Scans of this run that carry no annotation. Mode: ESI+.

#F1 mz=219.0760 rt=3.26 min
Large: 134.0206, 137.0320, 146.0238, 147.0307, 159.0456, 160.0407, 161.0265, 174.0597, 175.0507, 176.0421, 177.0592, 189.0253, 204.0502, 219.0754

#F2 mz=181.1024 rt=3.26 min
Large: 110.0050, 111.0121, 123.0144, 125.0306, 137.0343, 138.0408, 151.0518, 152.0585, 181.1027
Small: 97.0318, 111.0484, 121.0367, 136.0750, 139.0497

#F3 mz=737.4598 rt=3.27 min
Large: 98.0507, 211.1542, 239.1518, 245.0898, 338.2300, 395.2560, 606.3581, 734.2636, 734.3154, 734.3779, 735.2852, 735.3727, 735.4196, 737.4599

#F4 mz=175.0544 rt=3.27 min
Large: 107.0162, 130.0264, 131.0216, 132.0310, 133.0139, 134.0216, 145.0397, 146.0475, 147.0556, 148.0399, 175.0549
Small: 92.9972, 120.0043, 160.0420

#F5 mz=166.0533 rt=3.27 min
Large: 133.0132, 148.0399
Small: 91.0060, 94.0187, 105.0048, 105.0247, 106.0181, 108.0018, 110.0172, 122.0190, 123.0260, 146.0227, 149.0476, 166.0547

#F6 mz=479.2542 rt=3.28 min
Large: 110.0282, 120.0397, 157.0629, 192.0732, 225.1337, 476.1728, 476.2016, 477.1996, 479.2492
Small: 86.0491, 156.0423, 182.0866, 195.0578, 434.1848

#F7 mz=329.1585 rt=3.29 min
Large: 137.0223, 147.0075, 176.0398, 293.1364, 327.1225, 327.1551, 329.1594
Small: 122.0189, 123.0031, 161.0264, 201.0680, 267.1143, 268.1124, 282.0908

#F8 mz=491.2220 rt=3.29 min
Large: 147.0083, 213.0641, 293.1364, 311.1476, 329.1597, 330.1629
Small: 148.0110, 161.0269, 219.1234, 294.1384, 312.1501, 331.1720, 488.2041, 489.1951

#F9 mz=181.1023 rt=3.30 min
Large: 111.0129, 137.0330, 151.0503, 152.0591, 181.1041
Small: 109.0318, 110.0031, 121.0378, 123.0146, 123.0523, 125.0303, 138.0392, 153.0634, 166.0774

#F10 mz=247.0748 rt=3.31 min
Large: 91.0075, 108.0000, 135.0531, 144.9913, 160.0408, 172.0794, 176.0390, 177.0249, 190.0580, 201.0754, 202.0626, 229.0723, 230.0818, 245.1066

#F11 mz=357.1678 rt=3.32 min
Large: 95.9982, 120.0396, 146.0236, 166.0535, 355.1581, 357.1681
Small: 103.0092, 121.0419, 128.0096, 147.0274, 192.0366, 207.0853, 311.1600, 338.1238

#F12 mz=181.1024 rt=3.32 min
Large: 111.0120, 137.0340
Small: 83.0111, 91.0065, 109.0306, 121.0354, 123.0142, 125.0296, 138.0398, 151.0510, 152.0583, 165.0576, 166.0808, 181.1041

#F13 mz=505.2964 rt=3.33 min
Large: 152.0712, 180.0715, 235.1207, 253.1691, 502.2139, 503.2105, 505.2979
Small: 86.0478, 120.0402, 158.0830, 195.0583, 217.0713, 366.2623, 406.2218

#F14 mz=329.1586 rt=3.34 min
Large: 136.0373, 137.0241, 160.0422, 162.0571, 163.0061, 202.0581, 216.0741, 227.0668, 256.0771, 270.0564, 310.0914, 312.1053, 327.1210, 327.1547

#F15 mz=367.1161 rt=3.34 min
Large: 163.0056
Small: 116.9917, 135.0061, 144.9918, 146.0233, 159.0563, 164.0086, 188.0407, 365.1446, 365.1702

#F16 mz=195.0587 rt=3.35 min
Large: 110.0283, 138.0284, 195.0589
Small: 83.0114, 123.0023, 139.0312

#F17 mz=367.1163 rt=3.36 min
Large: 135.0056, 163.0060, 188.0407
Small: 116.9920, 137.0217, 144.9920, 146.0231, 164.0081, 188.0762, 278.0992, 322.1259, 350.1224, 365.1394, 365.1725

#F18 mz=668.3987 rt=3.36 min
Large: 86.0477, 312.1024, 397.1977, 425.1951, 426.1974, 538.2838, 665.3237, 666.2642, 666.3129
Small: 163.0049, 199.1526, 284.1036, 398.2025, 665.2719

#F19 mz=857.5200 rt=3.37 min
Large: 857.5203
Small: 86.0488, 156.0435, 163.0052, 319.1223, 353.2056, 409.2339, 490.2577, 561.3320, 744.4304, 854.3556, 854.4219, 855.2671, 855.3778

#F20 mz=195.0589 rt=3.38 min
Large: 110.0278, 138.0285, 195.0589
Small: 83.0111, 108.9960, 123.0022, 139.0317

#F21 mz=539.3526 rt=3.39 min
Large: 86.0480, 296.1426, 381.2393, 409.2354
Small: 87.0514, 131.0789, 155.0465, 183.0458, 199.1523, 227.1506, 268.1458, 297.1445, 382.2426, 410.2379

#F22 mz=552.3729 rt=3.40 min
Large: 183.1190, 211.1174, 229.1302
Small: 70.0127, 86.0484, 110.0277, 150.0554, 182.0875, 212.1204, 227.0886, 230.1350, 324.2132, 550.2091, 552.3719

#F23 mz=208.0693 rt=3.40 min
Large: 91.0063, 94.0186, 106.0209, 108.0001, 118.0236, 122.0188, 132.0415, 134.0214, 134.0576, 146.0246, 150.0550, 162.0586, 180.0711, 190.0558

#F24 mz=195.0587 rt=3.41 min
Large: 110.0281, 138.0285, 195.0591
Small: 83.0111, 123.0020, 139.0319

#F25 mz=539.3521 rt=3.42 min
Large: 86.0481, 296.1429, 381.2397, 409.2336
Small: 155.0466, 199.1516, 227.1497, 268.1454, 297.1447, 410.2403, 536.2323, 536.3049, 537.1982, 537.2319

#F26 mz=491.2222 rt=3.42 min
Large: 147.0080, 219.1240, 293.1368, 311.1501, 329.1599, 330.1643
Small: 86.0479, 120.0401, 158.0833, 195.0552, 207.0870, 267.1171, 488.2051, 489.1945

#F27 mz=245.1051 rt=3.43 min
Large: 135.0535, 229.0718, 230.0805, 245.1052
Small: 136.0385, 160.0405, 172.0434, 176.0396, 199.0452, 200.0767, 201.0706, 202.0581, 215.0528, 226.0611

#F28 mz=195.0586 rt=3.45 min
Large: 110.0279, 138.0285, 195.0587
Small: 83.0111, 108.9960, 123.0020, 139.0307

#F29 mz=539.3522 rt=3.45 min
Large: 86.0480, 296.1422, 381.2386, 409.2360
Small: 120.0401, 195.0582, 199.1534, 268.1451, 410.2362, 536.2175, 536.2589, 536.3082, 537.2231, 537.2626

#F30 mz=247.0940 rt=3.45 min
Large: 121.0341, 135.0528, 160.0420, 172.0452, 174.0587, 187.0548, 201.0747, 202.0560, 202.0867, 203.0885, 215.0544, 229.0730, 230.0827, 245.1045

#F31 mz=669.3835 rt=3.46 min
Large: 86.0479, 312.1023, 397.1984, 425.1949, 426.1980, 538.2836, 666.2690, 666.3233, 667.2945, 667.3443
Small: 120.0384, 163.0042, 245.1646, 284.1037

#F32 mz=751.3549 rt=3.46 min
Large: 751.3588
Small: 86.0476, 110.0279, 120.0395, 136.0397, 163.0051, 184.0761, 211.1164, 244.0774, 449.1624, 622.3152, 748.3644, 749.2982, 749.3976

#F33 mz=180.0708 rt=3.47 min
Large: 122.0175, 133.0138, 134.0205, 147.0323, 162.0583, 180.0698
Small: 111.0115, 118.0229, 121.0366, 134.0582, 136.0365, 137.0308, 160.0406, 163.0272

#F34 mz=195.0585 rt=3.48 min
Large: 110.0281, 138.0285, 195.0585
Small: 83.0111, 108.9961, 123.0022, 137.0326, 139.0314, 152.0582

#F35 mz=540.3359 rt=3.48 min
Large: 86.0478, 245.1635, 296.1434
Small: 87.0511, 132.0630, 155.0466, 183.0457, 199.1523, 227.1503, 246.1669, 268.1448, 297.1467, 381.2393, 409.2348

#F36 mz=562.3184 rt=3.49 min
Large: 449.2296, 562.3202
Small: 110.0268, 207.0863, 245.0952, 290.1284, 317.1446, 318.1243, 336.1378, 337.1396, 403.2215, 450.2341, 559.2457, 560.2368

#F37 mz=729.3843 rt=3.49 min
Large: 86.0474, 120.0397, 233.1404, 245.0896, 372.1780, 726.2877, 727.3154, 727.3544
Small: 110.0274, 147.0082, 246.0939, 261.1393, 726.3290, 727.2696

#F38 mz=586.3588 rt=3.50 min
Large: 217.1073, 229.1302, 245.1060, 358.2000
Small: 70.0123, 120.0398, 183.1186, 185.1340, 211.1171, 246.1084, 359.2024, 457.2747, 584.2326, 586.3588

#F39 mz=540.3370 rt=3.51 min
Large: 86.0479, 245.1629, 296.1432
Small: 155.0468, 183.0460, 195.0594, 199.1524, 227.1502, 268.1458, 381.2385, 409.2335, 537.2187, 538.1900, 538.2464

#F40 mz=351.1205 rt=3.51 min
Large: 147.0079
Small: 91.0074, 119.0078, 137.0223, 148.0112, 187.0665, 188.0419, 240.0768, 248.1162, 280.1157, 334.1066, 349.1409, 349.1883, 351.1244

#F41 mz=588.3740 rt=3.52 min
Large: 217.1077, 229.1307, 245.1050, 358.2004, 586.2638
Small: 70.0128, 86.0491, 120.0392, 183.1186, 211.1186, 226.0936, 246.1080, 359.2026, 585.2582

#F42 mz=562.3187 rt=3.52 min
Large: 207.0862, 245.0918, 449.2281, 560.2308, 562.3211
Small: 86.0482, 110.0275, 195.0602, 336.1398, 358.1863, 450.2330, 559.2145, 559.2427, 559.2842

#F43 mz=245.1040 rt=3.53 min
Large: 117.0158, 118.0227, 132.0412, 135.0526, 146.0235, 160.0429, 176.0390, 187.0679, 201.0731, 215.0552, 228.0708, 229.0689, 243.0905, 245.1061

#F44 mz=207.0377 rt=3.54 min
Large: 119.0077, 133.0266, 135.0067, 161.0259, 164.0138, 207.0375
Small: 91.0067, 105.0257, 107.0057, 137.0219, 145.9995, 149.0716, 162.0268, 165.0209

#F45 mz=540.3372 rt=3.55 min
Large: 86.0479, 296.1437
Small: 120.0395, 132.0624, 155.0465, 195.0584, 199.1505, 227.1502, 245.1620, 268.1459, 381.2386, 409.2350, 537.2293, 538.2393

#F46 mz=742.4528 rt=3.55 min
Large: 86.0474, 155.0465, 183.1180, 211.1173, 231.1447, 302.1320, 324.2151, 399.1945, 441.2993, 484.2858, 512.2816, 625.3682, 740.2979, 742.4530

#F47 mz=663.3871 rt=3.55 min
Large: 663.3874
Small: 86.0480, 114.0848, 120.0398, 166.0896, 183.1175, 194.0881, 228.1480, 313.1747, 408.2149, 568.3467, 660.2477, 661.2885, 661.3677

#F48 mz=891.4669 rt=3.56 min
Large: 227.0777, 407.1831, 408.1683, 409.1714, 889.5457
Small: 86.0483, 120.0392, 372.1819, 390.1550, 485.2692, 888.3878, 888.4838, 889.3646, 891.4719

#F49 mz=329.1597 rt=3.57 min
Large: 137.0220, 329.1599
Small: 123.0040, 147.0080, 161.0265, 213.0656, 235.0874, 249.1053, 251.0844, 253.1010, 265.1000, 267.1176, 293.1354, 311.1482

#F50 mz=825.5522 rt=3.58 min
Large: 86.0481, 183.1187, 211.1174, 272.1401, 310.1949, 393.2406, 411.2528, 492.3144, 510.3262, 581.3647, 694.4528, 822.3168, 823.3527, 825.5512

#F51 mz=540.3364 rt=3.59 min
Large: 86.0480, 207.0858, 245.1631, 296.1432
Small: 140.1057, 195.0586, 199.1531, 226.0947, 227.1506, 268.1446, 381.2388, 409.2328, 537.2136, 538.2148

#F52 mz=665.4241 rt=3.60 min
Large: 86.0479, 215.1122, 310.1959, 338.1936, 339.1972, 423.2887, 451.2843, 452.2877, 550.3588, 663.3871
Small: 116.0283, 185.1353, 199.1522, 424.2919

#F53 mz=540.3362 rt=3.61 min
Large: 86.0480, 245.1647, 296.1432
Small: 155.0483, 183.0436, 195.0586, 199.1521, 207.0853, 227.1517, 268.1436, 381.2417, 409.2365, 537.2455, 538.2269

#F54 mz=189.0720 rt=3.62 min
Large: 107.0161, 108.0245, 121.0333, 130.0251, 131.0214, 132.0297, 144.0447, 145.0397, 146.0464, 147.0317, 147.0562, 160.0427, 174.0546, 189.0727

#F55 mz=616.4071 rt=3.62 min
Large: 98.0508, 215.1292, 245.1424, 271.1257, 273.1404, 386.2324, 485.3079, 616.4069
Small: 214.0809, 227.1283, 246.1443, 274.1421, 387.2341, 614.2406

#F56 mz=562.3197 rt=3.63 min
Large: 267.1123, 336.1375, 449.2295, 559.2570, 560.2421, 562.3204
Small: 110.0273, 120.0389, 136.0387, 166.0537, 191.0390, 195.0584, 226.0938, 559.2161

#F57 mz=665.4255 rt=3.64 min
Large: 86.0477, 116.0281, 166.0897, 194.0886, 229.1294, 310.1968, 338.1937, 339.1966, 423.2877, 451.2846, 452.2865, 663.3870
Small: 215.1122, 550.3596

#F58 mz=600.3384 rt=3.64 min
Large: 86.0479, 120.0396, 372.1813
Small: 116.0288, 121.0435, 197.0993, 225.0977, 229.1288, 233.1417, 344.1827, 373.1813, 597.2410, 598.2416, 598.2864

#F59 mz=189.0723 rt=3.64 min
Large: 95.0030, 131.0215, 145.0396, 146.0478, 147.0550, 189.0728
Small: 118.0240, 121.0344, 132.0298, 133.0143, 146.0239, 147.0334, 159.0575, 162.0576

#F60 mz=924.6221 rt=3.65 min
Large: 310.1959, 409.2712, 492.3120, 510.3251, 591.3855, 609.3991, 680.4363, 793.5225, 924.6213
Small: 197.0995, 393.2393, 581.3657, 681.4384, 794.5256

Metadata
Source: Paenibacillus peoriae
Acquired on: impact HD
Sample: time: day 1; extract: 50% methanol in water; material: ground coffee culture extract
Study: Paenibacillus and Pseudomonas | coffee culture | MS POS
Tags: Coffee, Microbial culture
Repository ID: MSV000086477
